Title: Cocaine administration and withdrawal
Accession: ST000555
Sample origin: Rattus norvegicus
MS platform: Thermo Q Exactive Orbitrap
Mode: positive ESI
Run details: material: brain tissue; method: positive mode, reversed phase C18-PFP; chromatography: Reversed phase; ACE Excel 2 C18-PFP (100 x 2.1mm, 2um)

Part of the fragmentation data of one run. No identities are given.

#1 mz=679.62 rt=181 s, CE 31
(235.14 40)
(263.07 38)
(449.35 10)
(488.48 13)
(558.00 10)
(563.15 10)
(564.10 100)
(578.24 16)
(600.84 31)
(601.73 13)
(606.63 17)
(608.95 11)
(613.46 36)
(614.14 12)
(638.52 13)
(645.03 11)
(655.58 11)
(668.55 25)

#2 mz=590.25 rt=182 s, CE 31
(217.10 8)
(244.96 16)
(341.18 4)
(416.26 8)
(480.85 4)
(524.74 9)
(528.12 5)
(529.20 31)
(545.32 4)
(546.29 5)
(552.29 5)
(555.77 4)
(556.38 100)
(563.26 6)
(566.82 5)
(571.32 5)
(577.11 22)
(581.22 27)

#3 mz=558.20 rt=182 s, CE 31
(181.12 4)
(217.08 7)
(245.01 20)
(319.18 4)
(416.20 7)
(438.25 8)
(492.60 6)
(497.03 16)
(499.41 3)
(513.64 100)
(525.05 3)
(528.16 4)
(529.14 3)
(543.84 3)
(544.94 36)
(546.21 6)
(549.14 32)
(550.43 42)

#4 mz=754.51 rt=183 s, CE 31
(377.25 10)
(478.26 15)
(559.36 88)
(560.45 12)
(577.18 24)
(596.34 18)
(602.05 11)
(630.34 8)
(669.83 30)
(670.63 8)
(699.63 14)
(700.34 11)
(704.22 100)
(705.01 24)
(708.03 43)
(738.90 21)
(741.09 16)
(745.10 17)

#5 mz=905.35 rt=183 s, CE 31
(732.20 12)
(749.17 6)
(794.05 8)
(796.74 7)
(806.22 7)
(811.97 33)
(817.61 33)
(818.29 32)
(823.17 8)
(836.75 11)
(845.26 100)
(846.12 20)
(853.55 11)
(859.45 32)
(891.36 6)
(892.12 6)
(893.13 21)
(893.82 38)

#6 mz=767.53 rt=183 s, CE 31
(520.87 25)
(556.50 13)
(570.46 30)
(597.20 12)
(605.95 13)
(644.75 56)
(645.61 14)
(663.50 21)
(670.23 12)
(674.14 27)
(681.57 25)
(682.38 14)
(687.66 27)
(698.99 17)
(728.05 25)
(736.49 36)
(755.47 100)
(756.45 42)

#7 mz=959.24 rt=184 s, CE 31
(605.32 23)
(644.61 28)
(663.84 34)
(755.44 22)
(793.48 24)
(830.13 24)
(836.52 26)
(877.43 23)
(878.69 34)
(888.84 39)
(898.47 48)
(915.72 34)
(920.25 100)
(921.13 22)
(924.65 29)
(941.76 34)
(942.64 31)
(945.70 27)

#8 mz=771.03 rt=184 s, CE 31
(600.13 5)
(608.37 11)
(609.42 4)
(649.38 3)
(664.70 3)
(684.67 4)
(687.44 3)
(693.40 42)
(694.41 3)
(698.85 3)
(717.11 27)
(717.97 6)
(719.70 4)
(720.37 8)
(721.00 4)
(724.41 9)
(726.38 100)
(727.40 11)

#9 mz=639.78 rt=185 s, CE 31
(483.78 37)
(511.61 30)
(512.45 16)
(520.90 78)
(539.53 25)
(552.60 24)
(556.21 20)
(559.32 19)
(562.07 34)
(566.86 36)
(570.38 100)
(571.16 30)
(595.45 62)
(605.99 35)
(614.74 49)
(615.57 16)
(623.72 24)
(627.63 36)

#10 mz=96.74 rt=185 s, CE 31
(55.18 40)
(67.98 8)
(69.17 81)
(79.00 100)

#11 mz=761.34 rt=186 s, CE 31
(478.20 16)
(559.15 31)
(560.25 18)
(568.57 62)
(577.22 20)
(605.39 30)
(611.47 15)
(630.31 12)
(679.40 56)
(706.83 17)
(711.32 100)
(712.32 15)
(717.32 56)
(718.58 13)
(727.36 8)
(745.67 16)
(748.33 23)
(749.29 9)

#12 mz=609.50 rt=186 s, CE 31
(201.05 13)
(426.90 22)
(478.19 18)
(532.36 18)
(538.19 34)
(538.88 14)
(559.21 25)
(560.25 12)
(565.98 30)
(566.84 15)
(568.38 80)
(569.00 100)
(570.48 30)
(577.31 40)
(595.07 60)
(595.89 11)
(599.21 71)
(599.85 40)

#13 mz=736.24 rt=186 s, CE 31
(377.19 56)
(431.36 17)
(448.25 21)
(476.13 28)
(547.21 22)
(562.68 29)
(568.68 89)
(605.50 50)
(606.58 16)
(660.14 17)
(662.17 20)
(679.35 100)
(682.86 75)
(711.20 30)
(712.11 21)
(717.25 90)
(718.11 55)
(722.82 27)

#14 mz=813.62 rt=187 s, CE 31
(600.17 6)
(649.56 9)
(684.16 5)
(693.38 52)
(694.48 5)
(699.12 10)
(717.09 35)
(718.13 6)
(720.44 8)
(725.92 10)
(726.57 100)
(758.89 5)
(766.58 10)
(767.28 6)
(778.50 19)
(779.44 8)
(791.14 45)
(792.09 15)

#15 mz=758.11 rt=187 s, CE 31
(478.23 17)
(559.18 35)
(560.16 22)
(563.99 57)
(577.24 23)
(600.76 21)
(606.55 21)
(630.30 17)
(631.36 12)
(674.60 27)
(675.36 13)
(703.36 19)
(707.01 23)
(707.79 100)
(712.30 20)
(713.10 38)
(744.00 25)
(745.14 12)

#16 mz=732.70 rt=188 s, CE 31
(377.16 54)
(431.28 22)
(448.18 21)
(459.22 16)
(476.11 39)
(547.14 16)
(563.65 47)
(564.38 62)
(600.69 41)
(606.93 43)
(616.18 18)
(655.71 15)
(656.62 41)
(674.42 36)
(675.07 65)
(679.32 75)
(713.00 100)
(719.41 22)

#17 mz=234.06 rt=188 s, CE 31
(217.13 100)

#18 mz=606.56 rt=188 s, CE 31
(201.11 7)
(377.31 6)
(423.34 8)
(478.11 9)
(506.23 5)
(532.32 7)
(534.95 14)
(559.15 10)
(562.76 17)
(564.05 100)
(577.21 20)
(578.21 6)
(583.02 8)
(587.18 10)
(591.61 28)
(594.79 29)
(595.62 29)
(596.46 6)

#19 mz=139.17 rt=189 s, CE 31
(68.79 2)
(73.25 2)
(81.19 2)
(83.12 11)
(92.94 4)
(94.39 2)
(95.14 4)
(97.16 6)
(106.96 15)
(110.07 4)
(111.16 60)
(112.11 4)
(121.14 100)
(122.13 3)
(124.94 3)
(139.14 71)

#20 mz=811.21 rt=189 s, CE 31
(624.35 45)
(742.04 55)
(743.51 61)
(744.42 63)
(745.31 56)
(749.72 68)
(761.18 72)
(762.72 46)
(785.45 49)
(786.16 54)
(787.83 44)
(791.02 70)
(792.15 100)
(793.45 45)
(797.19 64)
(798.40 46)
(799.37 65)
(800.29 39)

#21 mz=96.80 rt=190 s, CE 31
(54.08 24)
(55.20 42)
(56.02 9)
(68.17 14)
(69.15 76)
(79.08 100)
(81.00 5)

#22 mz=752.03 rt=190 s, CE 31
(460.16 15)
(478.19 22)
(551.33 16)
(556.36 100)
(559.22 35)
(560.23 23)
(577.14 37)
(593.07 37)
(630.27 16)
(631.31 16)
(648.33 28)
(667.01 53)
(697.51 22)
(701.79 100)
(702.45 77)
(705.22 83)
(733.13 21)
(742.00 34)

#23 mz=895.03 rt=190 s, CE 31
(559.24 9)
(708.23 9)
(745.34 9)
(763.32 11)
(785.04 9)
(807.28 11)
(812.99 13)
(813.78 11)
(828.87 12)
(829.53 17)
(837.95 68)
(838.74 100)
(845.81 12)
(860.28 10)
(877.68 12)
(878.49 17)
(881.64 10)
(884.90 9)

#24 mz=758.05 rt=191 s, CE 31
(478.20 14)
(559.27 22)
(560.18 16)
(563.90 32)
(564.65 10)
(577.13 18)
(600.57 10)
(601.33 13)
(606.68 14)
(648.28 9)
(674.76 34)
(703.72 22)
(707.83 100)
(709.05 8)
(712.38 14)
(713.13 36)
(743.56 8)
(744.45 16)

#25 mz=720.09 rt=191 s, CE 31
(377.16 15)
(478.22 28)
(513.67 100)
(550.47 26)
(559.23 35)
(577.20 34)
(578.30 15)
(624.20 22)
(630.25 20)
(631.15 18)
(662.22 18)
(662.85 21)
(665.86 20)
(669.82 80)
(670.46 29)
(705.09 40)
(706.05 30)
(706.88 18)

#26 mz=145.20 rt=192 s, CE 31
(85.10 100)
(86.07 6)
(89.16 2)
(98.92 5)
(103.14 4)
(127.03 51)

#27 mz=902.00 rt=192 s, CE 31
(521.04 8)
(717.52 10)
(763.55 9)
(798.99 11)
(817.10 9)
(822.46 14)
(843.15 12)
(849.63 8)
(852.08 73)
(852.78 100)
(853.85 8)
(864.10 11)
(873.16 10)
(877.39 10)
(878.40 12)
(879.29 8)
(888.51 11)
(889.67 8)

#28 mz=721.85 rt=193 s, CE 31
(512.04 25)
(520.81 48)
(521.49 25)
(556.45 31)
(561.71 39)
(570.49 100)
(597.26 24)
(605.62 46)
(606.38 27)
(612.88 25)
(617.15 40)
(641.95 28)
(660.52 35)
(663.25 40)
(679.25 96)
(679.95 46)
(705.77 35)
(711.19 33)

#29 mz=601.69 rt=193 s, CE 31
(426.78 16)
(439.40 10)
(495.55 8)
(509.92 17)
(520.95 40)
(538.32 13)
(542.84 22)
(561.95 32)
(563.03 11)
(565.58 26)
(566.22 12)
(568.36 82)
(568.97 100)
(570.54 60)
(576.87 25)
(582.48 10)
(586.22 9)
(590.90 9)

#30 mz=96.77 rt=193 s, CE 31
(55.02 61)
(56.15 7)
(67.14 14)
(68.18 8)
(69.15 100)
(79.06 75)

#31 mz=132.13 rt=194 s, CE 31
(86.21 100)

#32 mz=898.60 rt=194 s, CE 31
(563.22 6)
(570.31 9)
(712.69 7)
(750.06 9)
(755.62 6)
(763.44 5)
(794.48 5)
(812.00 11)
(814.11 5)
(817.85 11)
(836.13 11)
(845.28 100)
(846.11 23)
(846.79 6)
(859.55 5)
(864.27 6)
(877.51 12)
(878.77 15)

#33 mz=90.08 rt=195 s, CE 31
(58.20 1)
(60.28 3)
(61.11 7)
(61.95 50)
(72.10 100)
(73.14 6)
(90.15 3)

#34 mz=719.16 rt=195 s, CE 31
(512.08 16)
(520.99 49)
(556.36 14)
(561.59 28)
(570.47 78)
(597.14 16)
(605.67 25)
(606.36 31)
(607.22 13)
(613.69 34)
(638.29 16)
(655.55 23)
(663.52 22)
(674.71 100)
(675.52 16)
(706.76 26)
(707.61 19)
(708.43 12)

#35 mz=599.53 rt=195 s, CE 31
(423.28 9)
(430.53 8)
(492.04 8)
(506.64 11)
(512.19 7)
(520.77 13)
(542.71 8)
(561.82 14)
(562.82 30)
(563.45 7)
(564.09 100)
(566.34 9)
(567.09 7)
(570.28 20)
(570.97 15)
(576.87 21)
(582.44 7)
(587.11 6)

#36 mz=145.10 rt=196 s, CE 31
(85.09 100)
(86.08 5)
(89.09 3)
(98.04 1)
(99.14 4)
(103.19 4)
(126.12 2)
(127.05 50)

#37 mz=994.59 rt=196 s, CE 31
(314.02 1)
(385.19 4)
(822.37 7)
(823.10 3)
(846.23 2)
(860.76 9)
(863.77 2)
(866.57 100)
(867.93 1)
(883.29 1)
(884.06 2)
(889.77 3)
(890.45 8)
(922.05 3)
(927.37 13)
(928.03 28)
(950.30 8)
(951.07 4)

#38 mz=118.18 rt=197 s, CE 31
(72.09 100)
(100.07 2)

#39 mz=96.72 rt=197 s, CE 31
(55.10 79)
(68.07 14)
(69.11 100)
(79.08 64)

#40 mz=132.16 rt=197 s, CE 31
(86.14 100)

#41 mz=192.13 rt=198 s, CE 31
(123.03 58)
(132.12 5)
(133.09 6)
(137.10 48)
(138.13 5)
(146.14 7)
(147.05 10)
(149.07 5)
(150.05 100)
(151.07 12)
(160.03 7)
(163.09 9)
(164.05 6)
(165.15 7)
(173.09 5)
(174.08 9)
(175.12 6)
(192.05 53)

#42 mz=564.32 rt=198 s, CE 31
(177.15 1)
(264.98 1)
(309.11 1)
(353.32 1)
(441.15 1)
(459.27 1)
(503.29 2)
(529.33 1)
(547.18 100)

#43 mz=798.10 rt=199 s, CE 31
(562.44 31)
(568.70 100)
(605.56 77)
(607.31 27)
(608.15 36)
(625.25 39)
(678.98 34)
(679.91 28)
(706.19 41)
(707.22 57)
(717.37 59)
(724.21 38)
(731.61 23)
(735.98 51)
(754.78 25)
(760.39 68)
(778.31 23)
(784.66 24)

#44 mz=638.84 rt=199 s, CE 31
(362.67 12)
(538.41 25)
(566.36 20)
(568.67 96)
(595.13 51)
(599.46 26)
(605.19 24)
(606.05 65)
(607.21 30)
(608.27 31)
(611.24 100)
(612.73 81)
(613.45 21)
(617.21 63)
(625.16 37)
(626.23 14)
(627.26 16)
(628.16 21)

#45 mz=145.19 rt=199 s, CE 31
(85.09 100)
(86.07 6)
(99.09 4)
(103.12 4)
(127.04 52)

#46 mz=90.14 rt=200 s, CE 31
(57.06 2)
(58.21 2)
(60.53 10)
(61.43 27)
(62.14 31)
(72.10 100)
(73.13 4)
(90.10 1)

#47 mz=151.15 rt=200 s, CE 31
(107.18 2)
(109.15 2)
(123.10 100)
(124.12 24)
(133.13 2)

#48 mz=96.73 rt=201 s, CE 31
(55.19 7)
(68.14 12)
(69.09 100)
(78.10 8)
(79.03 49)
(97.06 12)

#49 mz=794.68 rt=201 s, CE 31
(564.02 100)
(600.97 41)
(607.12 25)
(608.10 22)
(674.49 25)
(675.25 25)
(689.05 20)
(706.33 40)
(707.26 40)
(712.75 48)
(724.30 31)
(728.28 19)
(732.29 52)
(733.43 24)
(755.82 46)
(760.42 21)
(777.38 26)
(781.94 28)

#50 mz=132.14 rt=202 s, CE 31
(86.12 100)

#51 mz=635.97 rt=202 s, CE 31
(362.85 12)
(492.04 16)
(534.97 17)
(562.72 11)
(563.97 88)
(567.08 10)
(591.60 33)
(595.65 24)
(600.77 38)
(604.93 12)
(605.97 16)
(606.86 100)
(608.22 20)
(609.33 73)
(613.36 38)
(614.06 27)
(619.75 11)
(625.19 28)

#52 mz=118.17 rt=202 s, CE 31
(72.08 100)
(100.09 2)

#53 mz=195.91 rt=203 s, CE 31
(89.10 1)
(133.17 2)
(135.11 1)
(137.07 2)
(138.21 2)
(139.17 2)
(149.08 2)
(150.12 1)
(151.10 3)
(153.27 2)
(154.09 5)
(163.92 100)
(167.06 2)
(168.04 2)
(177.04 5)
(178.11 7)
(179.15 3)
(181.92 1)

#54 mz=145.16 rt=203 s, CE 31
(85.12 100)
(86.08 6)
(99.14 3)
(103.08 4)
(127.05 50)

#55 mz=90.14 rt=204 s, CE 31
(57.08 2)
(60.78 7)
(61.87 40)
(72.09 100)
(73.18 5)

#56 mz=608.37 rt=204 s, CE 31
(221.09 1)
(265.08 2)
(308.98 2)
(353.19 2)
(396.52 1)
(397.26 2)
(441.14 1)
(485.09 1)
(503.20 2)
(547.33 3)
(573.15 2)
(590.64 10)
(591.25 100)
(592.14 2)

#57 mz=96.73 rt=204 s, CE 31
(55.34 25)
(67.23 7)
(69.01 100)
(69.71 2)
(79.19 48)

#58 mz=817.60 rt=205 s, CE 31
(319.17 54)
(330.20 19)
(387.19 51)
(447.16 41)
(583.30 73)
(584.33 21)
(594.03 14)
(649.19 22)
(658.13 20)
(696.36 20)
(731.57 16)
(749.47 15)
(758.59 100)
(759.60 34)
(760.48 18)
(799.62 68)
(800.53 18)
(808.07 15)

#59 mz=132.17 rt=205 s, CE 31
(86.11 100)

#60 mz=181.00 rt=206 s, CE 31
(121.21 3)
(123.14 2)
(133.06 58)
(134.12 100)
(135.14 22)
(136.10 2)
(137.07 1)
(138.14 15)
(139.17 2)
(148.08 2)
(148.99 62)
(151.06 2)
(152.07 9)
(153.08 4)
(161.06 3)
(162.06 10)
(163.06 24)
(164.13 5)
